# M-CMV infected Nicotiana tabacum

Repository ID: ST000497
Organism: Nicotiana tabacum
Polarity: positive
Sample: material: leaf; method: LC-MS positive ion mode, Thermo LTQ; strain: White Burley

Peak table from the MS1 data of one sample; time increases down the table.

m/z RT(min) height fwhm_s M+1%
435.1 2.65 2.9e4 2 40
374.5 2.65 2.8e4 2 -
439.0 2.65 2.4e4 1 -
259.2 2.65 2.4e4 5 -
428.1 2.65 2.4e4 2 -
559.1 2.65 1.9e4 1 -
441.0 2.65 1.7e4 3 -
578.2 2.65 1.6e4 2 -
299.3 2.65 1.5e4 3 -
323.4 2.65 1.5e4 3 -
324.2 2.65 4.6e4 2 -
437.2 2.65 3.7e4 2 -
167.0 2.65 3.3e4 24 -
329.2 2.65 2.7e4 3 -
437.9 2.65 2.7e4 3 -
573.2 2.65 2.5e4 3 -
336.3 2.65 2.4e4 3 -
344.3 2.65 2.1e4 3 -
315.2 2.65 1.7e4 4 -
442.2 2.65 1.5e4 3 -
625.2 2.66 2.3e4 2 -
458.0 2.66 2.3e4 3 -
288.3 2.66 2.2e4 12 -
577.3 2.66 2.0e4 3 -
612.1 2.66 1.8e4 3 -
598.1 2.66 1.6e4 3 -
606.1 2.67 6.4e4 1 -
575.1 2.67 5.8e4 2 37
609.1 2.67 5.6e4 2 33
468.5 2.67 5.4e4 3 -
591.3 2.67 5.0e4 3 56
216.1 2.67 4.9e4 2 -
484.1 2.67 4.8e4 2 26
628.4 2.67 4.6e4 1 -
608.0 2.67 3.7e4 3 -
572.4 2.67 3.5e4 4 -
347.0 2.67 3.5e4 2 -
381.3 2.67 3.3e4 3 -
621.2 2.67 3.2e4 1 -
569.3 2.67 3.1e4 3 28
